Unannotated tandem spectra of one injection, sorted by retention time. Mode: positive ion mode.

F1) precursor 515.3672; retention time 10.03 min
# Ion m/z	rel. int.
228.2357	62
275.0892	59
291.8113	62
469.3298	100
498.3799	68
512.2566	70
513.2972	62
513.3589	70
513.4175	78
513.5272	65

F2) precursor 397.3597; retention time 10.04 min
# Ion m/z	rel. int.
120.0884	9
172.1037	8
186.1143	20
187.1227	50
201.1407	9
213.1366	6
223.7807	7
297.2459	8
395.2442	9
397.3575	100

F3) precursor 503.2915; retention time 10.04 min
# Ion m/z	rel. int.
227.2013	8
283.1605	7
348.2168	6
357.1677	6
399.2206	9
458.2768	12
459.2919	7
500.3806	7
501.3651	15
503.2842	100

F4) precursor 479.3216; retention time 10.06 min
# Ion m/z	rel. int.
81.0733	12
98.9829	16
117.0957	11
133.0872	11
243.1151	10
267.1715	14
311.3010	13
436.3699	11
477.4320	10
479.3247	100

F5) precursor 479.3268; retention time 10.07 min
# Ion m/z	rel. int.
98.9837	16
179.1761	5
227.2022	6
283.2680	6
324.2339	6
329.1459	6
407.2099	6
435.3518	6
476.3966	10
479.3219	100

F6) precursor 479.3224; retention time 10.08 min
# Ion m/z	rel. int.
98.9818	45
113.1310	8
116.9813	7
177.1135	8
283.1925	8
419.2393	7
476.4080	8
476.4477	9
477.4289	9
479.3223	100

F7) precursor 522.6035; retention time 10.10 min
# Ion m/z	rel. int.
87.0539	7
98.9848	4
437.2444	5
447.3008	3
455.1433	4
462.9586	5
479.3256	6
480.3307	5
520.3307	5
522.5975	100

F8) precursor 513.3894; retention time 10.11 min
# Ion m/z	rel. int.
147.0355	60
215.1657	24
254.2431	13
255.2329	22
301.2223	16
411.3195	11
438.7029	13
510.4024	20
511.4680	15
513.3848	100

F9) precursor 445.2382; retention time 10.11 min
# Ion m/z	rel. int.
83.0466	7
187.0355	5
216.1355	6
341.1948	5
372.2319	7
399.2370	20
404.9754	7
442.9439	6
443.3011	33
445.2362	100

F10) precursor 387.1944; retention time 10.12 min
# Ion m/z	rel. int.
247.1266	6
283.1478	7
341.2001	19
371.2477	5
385.1044	6
385.1699	5
385.2567	30
385.2932	17
385.3656	13
387.1995	100

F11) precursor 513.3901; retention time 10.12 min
# Ion m/z	rel. int.
89.0595	19
133.0203	8
135.1151	7
147.0381	8
185.1409	7
375.2197	7
489.8411	6
494.3486	8
510.3983	15
513.3889	100

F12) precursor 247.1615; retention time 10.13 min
# Ion m/z	rel. int.
80.9452	6
124.0848	100
124.1473	9
125.0925	9
165.1117	4
206.1401	16
222.9754	5
247.1655	23

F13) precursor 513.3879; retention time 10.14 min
# Ion m/z	rel. int.
89.0595	10
147.0391	17
424.1952	6
434.9424	6
510.3606	6
510.3994	9
511.3166	14
511.3817	13
511.4113	11
513.3881	100

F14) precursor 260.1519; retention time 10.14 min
# Ion m/z	rel. int.
163.0038	20
175.0627	100
203.0789	17
210.8815	20
231.1006	28
241.2822	22

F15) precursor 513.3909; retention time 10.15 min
# Ion m/z	rel. int.
83.0839	7
85.0296	6
88.0722	6
98.9840	8
147.0355	16
219.2143	6
237.2179	19
465.3885	8
510.4973	9
513.3906	100

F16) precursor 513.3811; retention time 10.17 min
# Ion m/z	rel. int.
133.0202	100
133.0848	44
153.1184	42
165.0476	60
177.1125	63
254.2417	38
255.2298	56
257.2496	58
412.2885	37
469.3664	43

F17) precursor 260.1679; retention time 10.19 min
# Ion m/z	rel. int.
90.9754	4
175.0640	15
188.0740	3
260.1649	100

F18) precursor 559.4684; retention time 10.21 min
# Ion m/z	rel. int.
291.2139	11
515.3193	18
516.3175	22
556.3618	23
556.4025	12
556.4676	11
557.3708	13
557.4241	14
557.5158	11
559.4726	100

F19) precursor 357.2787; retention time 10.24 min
# Ion m/z	rel. int.
95.0881	5
119.0827	6
135.1143	10
163.1494	9
207.1384	5
215.1774	10
249.1803	6
263.1987	8
355.2466	9
357.2755	100

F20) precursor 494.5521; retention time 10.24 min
# Ion m/z	rel. int.
85.1029	100
95.0800	47
98.9863	53
147.0778	91
208.8837	56
251.0865	65
377.1784	50
379.8070	62
453.3521	97
492.5486	74

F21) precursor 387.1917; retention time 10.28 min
# Ion m/z	rel. int.
82.0738	19
341.1836	33
342.1863	19
371.2188	19
372.2256	23
372.2554	17
385.0995	27
385.2518	100
385.3191	22
385.3523	47

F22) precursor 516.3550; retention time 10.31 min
# Ion m/z	rel. int.
310.1146	12
373.1535	17
383.3404	11
436.7778	22
467.0894	17
513.3352	10
513.3843	34
514.3491	15
514.3973	10
516.3615	100

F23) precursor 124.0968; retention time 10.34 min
# Ion m/z	rel. int.
83.0597	100

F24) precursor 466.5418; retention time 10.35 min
# Ion m/z	rel. int.
151.0948	6
227.1928	8
239.1485	5
345.1666	5
417.3659	6
421.3478	15
463.3057	10
466.5356	100

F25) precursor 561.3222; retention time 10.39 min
# Ion m/z	rel. int.
97.1019	6
136.1179	5
169.1243	5
263.2287	5
512.0871	6
515.3502	6
559.1377	6
559.3796	100
559.5088	55
561.3232	67

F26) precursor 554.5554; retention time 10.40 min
# Ion m/z	rel. int.
87.0424	30
133.0877	15
280.3013	14
298.3108	28
316.3252	11
536.5206	22
537.5496	17
551.3309	13
551.6337	28
554.5497	100

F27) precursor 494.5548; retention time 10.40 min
# Ion m/z	rel. int.
85.1040	57
87.0445	71
98.9857	60
158.9627	71
289.8176	62
336.2673	55
381.8134	79
454.3376	86
487.8293	60
489.8040	100

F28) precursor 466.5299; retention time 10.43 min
# Ion m/z	rel. int.
126.9604	11
151.0981	8
195.0659	6
242.2875	8
267.1434	6
283.1593	9
294.2789	5
407.2326	9
421.2404	8
466.5362	100

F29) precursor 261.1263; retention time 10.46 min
# Ion m/z	rel. int.
113.0601	20
147.0655	34
158.0623	11
175.0644	100
189.0907	12
203.1755	22
233.8956	16
261.1284	76

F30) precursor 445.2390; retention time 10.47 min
# Ion m/z	rel. int.
113.0528	9
149.0473	8
159.0928	13
177.0918	9
353.2393	11
399.2323	32
442.4318	8
443.2990	45
443.3385	17
445.2403	100

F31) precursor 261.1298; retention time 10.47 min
# Ion m/z	rel. int.
134.9271	9
147.0635	23
175.0650	41
209.9116	13
261.1324	100

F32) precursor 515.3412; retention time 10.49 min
# Ion m/z	rel. int.
214.1467	93
221.1380	74
227.1992	60
243.1314	67
327.1907	86
353.2310	91
367.7686	100
467.3563	69
513.3488	76
513.4505	62

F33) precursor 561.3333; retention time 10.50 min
# Ion m/z	rel. int.
83.0843	3
239.1884	2
282.2832	2
457.2747	4
516.7828	2
555.8075	5
559.3265	5
559.3872	27
559.5143	100
559.7538	3

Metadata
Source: Homo sapiens
Instrument: maXis
Study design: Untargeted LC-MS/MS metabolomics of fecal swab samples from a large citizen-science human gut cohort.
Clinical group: healthy
Material: feces
Extract: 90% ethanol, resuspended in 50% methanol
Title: AmericanGut3K dataset
